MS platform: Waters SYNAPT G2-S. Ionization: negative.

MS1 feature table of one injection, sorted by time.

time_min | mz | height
1.45 | 170.046 | 3.3e3
1.45 | 417.012 | 3.2e3
1.45 | 126.055 | 2.2e3
1.45 | 205.072 | 2.2e3
1.45 | 271.991 | 1.6e3
1.45 | 210.038 | 1.5e3
1.45 | 481.108 | 1.3e3
1.45 | 367.033 | 1.1e3
1.45 | 338.052 | 9.9e2
1.45 | 188.092 | 9.6e2
1.45 | 417.106 | 8.0e2
1.45 | 188.056 | 7.7e2
1.45 | 342.083 | 6.9e2
1.45 | 141.055 | 6.4e2
1.45 | 307.104 | 5.9e2
1.45 | 216.909 | 5.8e2
1.45 | 283.094 | 5.8e2
1.45 | 469.547 | 4.7e2
1.45 | 330.132 | 3.5e2
1.45 | 273.989 | 3.4e2
1.47 | 296.081 | 3.0e3
1.47 | 116.035 | 2.7e3
1.47 | 246.008 | 2.6e3
1.47 | 241.083 | 2.4e3
1.47 | 290.088 | 2.2e3
1.47 | 232.028 | 2.0e3
1.47 | 340.069 | 1.8e3
1.47 | 172.098 | 1.6e3
1.47 | 233.013 | 1.4e3
1.47 | 452.084 | 1.1e3
1.47 | 398.147 | 1.1e3
1.47 | 238.075 | 1.1e3
1.47 | 327.131 | 9.3e2
1.47 | 341.109 | 7.9e2
1.47 | 187.061 | 7.1e2
1.47 | 363.093 | 5.9e2
1.47 | 197.093 | 5.7e2
1.47 | 219.992 | 5.5e2
1.47 | 336.039 | 3.6e2
1.47 | 273.998 | 3.0e2
1.50 | 206.978 | 2.3e3
1.50 | 409.127 | 1.7e3
1.50 | 313.057 | 1.7e3
1.50 | 479.084 | 1.6e3
1.50 | 440.084 | 1.5e3
1.50 | 286.094 | 1.4e3
1.50 | 226.036 | 7.1e2
1.50 | 387.094 | 6.8e2
1.50 | 433.134 | 4.5e2
1.52 | 305.046 | 3.1e3
1.52 | 561.080 | 2.1e3
1.52 | 245.061 | 2.1e3
1.52 | 241.047 | 1.8e3
1.52 | 279.000 | 1.5e3
1.52 | 261.056 | 1.3e3
1.52 | 287.036 | 1.0e3
1.52 | 427.057 | 9.4e2
1.52 | 198.041 | 8.2e2
1.52 | 227.068 | 8.0e2
1.52 | 394.915 | 7.9e2
1.52 | 501.067 | 7.2e2
1.52 | 266.096 | 6.4e2
1.52 | 247.028 | 5.2e2
1.52 | 285.053 | 4.7e2
1.52 | 339.033 | 4.4e2
1.53 | 213.088 | 4.2e3
1.53 | 145.098 | 1.8e3
1.53 | 397.009 | 1.5e3
1.53 | 157.077 | 1.2e3
1.53 | 224.963 | 1.0e3
1.53 | 378.942 | 9.4e2
1.53 | 345.130 | 8.2e2
1.55 | 203.997 | 3.9e3
1.55 | 120.012 | 3.3e3
1.55 | 135.045 | 2.5e3
1.55 | 529.079 | 2.3e3
1.55 | 275.023 | 1.8e3
1.55 | 266.035 | 1.7e3
1.55 | 227.056 | 1.7e3
1.55 | 200.986 | 1.4e3
1.55 | 275.978 | 1.2e3
1.55 | 356.063 | 9.1e2
1.55 | 251.079 | 7.7e2
1.55 | 208.988 | 7.6e2
1.55 | 203.056 | 7.2e2
1.55 | 307.050 | 6.8e2
1.55 | 552.162 | 6.8e2
1.55 | 151.040 | 5.2e2
1.55 | 598.247 | 4.9e2
1.55 | 274.988 | 4.6e2
1.55 | 107.050 | 3.6e2
1.57 | 162.023 | 4.8e3
1.57 | 192.981 | 2.9e3
1.57 | 454.195 | 2.3e3
1.57 | 171.066 | 1.7e3
1.57 | 331.098 | 1.3e3
1.57 | 389.110 | 1.1e3
1.57 | 230.997 | 6.6e2
1.57 | 300.119 | 3.8e2
1.59 | 238.021 | 5.1e3
1.59 | 253.039 | 3.5e3
1.59 | 293.034 | 3.4e3
1.59 | 172.061 | 1.8e3
1.59 | 354.084 | 1.6e3
1.59 | 243.051 | 1.3e3
1.59 | 360.141 | 9.9e2
1.59 | 128.071 | 6.8e2
1.59 | 290.032 | 6.4e2
1.60 | 359.063 | 2.1e3
1.60 | 116.071 | 1.7e3
1.60 | 237.091 | 1.7e3
1.60 | 141.019 | 1.0e3
1.60 | 368.100 | 7.1e2
1.60 | 575.096 | 4.2e2
1.60 | 458.033 | 4.0e2
1.62 | 265.093 | 5.1e3
1.62 | 244.083 | 3.6e3
1.62 | 189.041 | 3.6e3
1.62 | 160.061 | 3.3e3
1.62 | 158.082 | 2.7e3
1.62 | 184.062 | 1.8e3
1.62 | 178.053 | 1.2e3
1.64 | 267.074 | 5.2e3
1.64 | 337.077 | 4.1e3
1.64 | 211.073 | 3.2e3
1.64 | 232.083 | 2.3e3
1.64 | 302.082 | 2.0e3
1.64 | 239.068 | 1.2e3
1.64 | 757.253 | 9.9e2
1.64 | 179.056 | 8.5e2
1.64 | 274.094 | 6.1e2
1.64 | 217.977 | 4.6e2
1.64 | 306.120 | 4.3e2
1.65 | 279.019 | 5.1e3
1.65 | 139.040 | 4.8e3
1.65 | 250.076 | 3.6e3
1.65 | 291.019 | 3.5e3
1.65 | 143.035 | 2.7e3
1.65 | 121.029 | 2.2e3
1.65 | 339.070 | 2.0e3
1.65 | 435.079 | 1.9e3
1.65 | 245.061 | 1.6e3
1.65 | 413.168 | 1.2e3
1.65 | 340.070 | 1.0e3
1.65 | 335.100 | 9.4e2
1.65 | 262.988 | 9.3e2
1.65 | 291.072 | 5.4e2
1.65 | 196.061 | 4.2e2
1.68 | 273.062 | 4.5e3
1.68 | 213.040 | 2.2e3
1.68 | 281.126 | 2.1e3
1.68 | 582.255 | 1.9e3
1.68 | 200.057 | 1.4e3
1.68 | 319.014 | 1.4e3
1.68 | 219.052 | 1.2e3
1.68 | 369.045 | 1.2e3
1.68 | 299.126 | 1.1e3
1.68 | 156.066 | 1.1e3
1.68 | 145.014 | 9.9e2
1.68 | 335.054 | 9.8e2
1.68 | 323.098 | 9.2e2
1.68 | 382.119 | 9.1e2
1.68 | 355.070 | 7.0e2
1.68 | 285.109 | 5.7e2
1.68 | 663.139 | 5.5e2
1.68 | 253.047 | 5.2e2
1.70 | 309.119 | 4.9e3
1.70 | 299.078 | 4.8e3
1.70 | 323.040 | 4.0e3
1.70 | 415.090 | 3.8e3
1.70 | 248.972 | 3.7e3
1.70 | 148.041 | 2.1e3
1.70 | 204.998 | 1.8e3
1.70 | 169.014 | 1.7e3
1.70 | 239.057 | 1.5e3
1.70 | 196.026 | 1.3e3
1.70 | 286.095 | 1.1e3
1.70 | 405.143 | 8.5e2
1.70 | 425.034 | 6.7e2
1.70 | 242.068 | 5.7e2
1.70 | 387.098 | 5.2e2
1.72 | 409.046 | 5.2e3
1.72 | 293.089 | 3.9e3
1.72 | 419.121 | 3.9e3
1.72 | 342.085 | 3.3e3
1.72 | 491.106 | 3.2e3
1.72 | 123.045 | 2.5e3
1.72 | 115.040 | 2.1e3
1.72 | 283.044 | 2.1e3
1.72 | 129.055 | 2.0e3
1.72 | 262.003 | 2.0e3
1.72 | 260.024 | 2.0e3
1.72 | 308.081 | 1.7e3
1.72 | 377.110 | 1.7e3
1.72 | 555.111 | 1.4e3
1.72 | 418.132 | 1.3e3
1.72 | 373.079 | 1.2e3
1.72 | 233.103 | 1.1e3
1.72 | 299.042 | 8.3e2
1.72 | 289.003 | 5.6e2
1.72 | 405.105 | 4.3e2
1.73 | 566.260 | 4.8e3
1.73 | 252.088 | 4.8e3
1.73 | 202.072 | 3.9e3
1.73 | 341.092 | 3.2e3
1.73 | 230.013 | 3.0e3
1.73 | 246.008 | 2.8e3
1.73 | 173.009 | 2.6e3
1.73 | 218.103 | 2.4e3
1.73 | 227.068 | 2.0e3
1.73 | 228.088 | 1.7e3
1.73 | 256.083 | 1.6e3
1.73 | 398.111 | 1.6e3
1.73 | 351.130 | 1.5e3
1.73 | 187.061 | 1.4e3
1.73 | 217.072 | 1.0e3
1.73 | 166.051 | 1.0e3
1.73 | 445.101 | 9.5e2
1.73 | 211.061 | 9.0e2
1.73 | 276.020 | 8.5e2
1.73 | 111.045 | 7.3e2
1.73 | 231.993 | 7.2e2
1.73 | 428.046 | 6.7e2
1.73 | 363.090 | 6.3e2
1.73 | 112.012 | 5.9e2
1.73 | 155.035 | 5.8e2
1.75 | 329.052 | 5.1e3
1.75 | 343.069 | 5.1e3
1.75 | 183.066 | 4.7e3
1.75 | 277.084 | 4.2e3
1.75 | 347.147 | 3.9e3
1.75 | 402.046 | 3.3e3
1.75 | 151.040 | 3.2e3
1.75 | 400.137 | 2.7e3
1.75 | 246.099 | 2.4e3
1.75 | 625.105 | 2.3e3
1.75 | 103.003 | 2.0e3
1.75 | 157.014 | 1.7e3
1.75 | 169.051 | 1.5e3
1.75 | 292.050 | 1.2e3
1.75 | 271.045 | 8.6e2
1.75 | 333.080 | 6.7e2
1.75 | 466.101 | 6.1e2
1.75 | 484.116 | 4.8e2
1.77 | 425.076 | 5.1e3
1.77 | 139.040 | 5.0e3
1.77 | 466.061 | 4.4e3
1.77 | 359.063 | 4.3e3
1.77 | 187.109 | 4.2e3
1.77 | 162.023 | 3.9e3
1.77 | 218.013 | 3.7e3
1.77 | 276.055 | 3.6e3
1.77 | 317.136 | 3.5e3
1.77 | 341.087 | 2.9e3
1.77 | 141.019 | 2.9e3
1.77 | 435.025 | 2.8e3
1.77 | 320.082 | 2.7e3
1.77 | 393.051 | 2.7e3
1.77 | 273.109 | 2.6e3
1.77 | 265.004 | 2.5e3
1.77 | 373.116 | 2.0e3
1.77 | 241.047 | 1.7e3
1.77 | 243.992 | 1.6e3
1.77 | 222.974 | 1.4e3
1.77 | 241.036 | 1.3e3
1.77 | 261.056 | 1.3e3
1.77 | 288.109 | 1.2e3
1.77 | 366.085 | 1.2e3
1.77 | 332.147 | 9.6e2
1.77 | 180.067 | 7.7e2
1.77 | 512.109 | 7.7e2
1.79 | 605.138 | 3.2e3
1.79 | 232.028 | 3.1e3
1.79 | 345.083 | 2.9e3
1.79 | 323.136 | 2.1e3
1.79 | 254.982 | 1.8e3
1.79 | 364.107 | 1.5e3
1.79 | 198.077 | 1.4e3
1.79 | 341.147 | 1.4e3
1.79 | 200.092 | 1.4e3
1.79 | 190.018 | 1.3e3
1.79 | 283.131 | 1.3e3
1.79 | 349.114 | 1.3e3
1.79 | 363.040 | 9.3e2
1.79 | 157.050 | 6.5e2
1.80 | 337.029 | 5.0e3
1.80 | 310.097 | 4.4e3
1.80 | 266.071 | 4.4e3
1.80 | 304.014 | 3.7e3
1.80 | 409.082 | 3.5e3
1.80 | 244.029 | 3.4e3
1.80 | 175.061 | 2.9e3
1.80 | 403.126 | 2.7e3
1.80 | 297.059 | 2.0e3
1.80 | 178.985 | 2.0e3
1.80 | 385.127 | 1.8e3
1.80 | 429.106 | 1.8e3
1.80 | 350.055 | 1.7e3
1.80 | 371.061 | 1.7e3
1.80 | 225.040 | 1.2e3
1.80 | 292.087 | 1.1e3
1.80 | 296.080 | 9.4e2
1.80 | 254.068 | 4.9e2
1.82 | 379.070 | 5.0e3
1.82 | 509.062 | 3.1e3
1.82 | 159.032 | 3.0e3
1.82 | 333.029 | 2.6e3
1.82 | 165.055 | 2.3e3
1.82 | 236.060 | 2.1e3
1.82 | 246.045 | 1.9e3
1.82 | 227.057 | 1.9e3
1.82 | 301.141 | 1.8e3
1.82 | 388.125 | 1.8e3
1.82 | 124.040 | 1.7e3
1.82 | 306.084 | 1.5e3
1.82 | 352.068 | 1.2e3
1.82 | 211.028 | 1.2e3
1.82 | 178.052 | 1.1e3
1.82 | 387.094 | 7.8e2
1.82 | 463.108 | 7.3e2
1.84 | 389.074 | 4.0e3
1.84 | 215.998 | 3.4e3
1.84 | 275.023 | 3.2e3
1.84 | 437.077 | 3.2e3
1.84 | 131.035 | 3.0e3
1.84 | 248.024 | 2.6e3
1.84 | 322.098 | 2.5e3
1.84 | 352.106 | 2.4e3
1.84 | 186.077 | 2.1e3
1.84 | 277.120 | 2.1e3
1.84 | 347.094 | 1.9e3
1.84 | 193.035 | 1.9e3
1.84 | 226.071 | 1.5e3
1.84 | 419.030 | 1.0e3
1.84 | 230.104 | 1.0e3
1.84 | 251.005 | 8.0e2
1.84 | 374.021 | 7.8e2
1.87 | 264.091 | 5.2e3
1.87 | 128.035 | 5.0e3
1.87 | 262.987 | 4.6e3
1.87 | 291.019 | 4.6e3
1.87 | 194.046 | 4.3e3
1.87 | 359.099 | 3.6e3
1.87 | 270.110 | 2.1e3
1.87 | 417.104 | 2.0e3
1.87 | 282.992 | 1.9e3
1.87 | 209.049 | 1.8e3
1.87 | 329.137 | 1.5e3
1.87 | 337.056 | 1.2e3
1.87 | 274.987 | 1.2e3
1.87 | 272.024 | 1.0e3
1.87 | 366.123 | 1.0e3
1.87 | 231.087 | 1.0e3
1.87 | 356.009 | 4.2e2
1.88 | 245.013 | 3.9e3
1.88 | 332.046 | 3.4e3
1.88 | 307.049 | 9.2e2
1.90 | 231.425 | 4.0e3
1.90 | 283.988 | 3.7e3
1.90 | 463.004 | 3.6e3
1.90 | 303.019 | 3.2e3
1.90 | 278.071 | 3.1e3
1.90 | 500.960 | 2.6e3
1.90 | 612.068 | 1.3e3
1.90 | 450.110 | 9.1e2
1.90 | 545.063 | 8.0e2
1.90 | 252.979 | 4.9e2
1.92 | 226.018 | 2.3e3
1.92 | 227.104 | 2.0e3
1.92 | 336.073 | 1.8e3
1.92 | 335.044 | 1.7e3
1.92 | 709.125 | 1.6e3
1.92 | 321.066 | 1.0e3
1.92 | 290.071 | 7.2e2
1.93 | 275.024 | 5.1e3
1.93 | 227.998 | 4.1e3
1.93 | 415.090 | 3.7e3
1.93 | 421.046 | 2.5e3
1.93 | 280.086 | 2.4e3
1.93 | 284.125 | 1.8e3
1.93 | 347.134 | 1.2e3
1.93 | 202.109 | 8.7e2
1.93 | 423.061 | 8.1e2
1.93 | 316.050 | 6.3e2
1.93 | 188.003 | 5.0e2
1.95 | 206.046 | 4.1e3
1.95 | 455.070 | 2.4e3
1.95 | 491.106 | 1.7e3
1.95 | 281.081 | 1.1e3
1.95 | 225.077 | 1.1e3
1.95 | 147.031 | 7.1e2
1.95 | 331.100 | 6.3e2
1.95 | 715.230 | 5.4e2
1.97 | 284.027 | 4.0e3
1.97 | 264.091 | 3.4e3
1.97 | 108.021 | 2.3e3
1.97 | 609.148 | 2.2e3
1.97 | 382.057 | 1.7e3
1.97 | 429.050 | 1.2e3
1.97 | 318.065 | 6.9e2
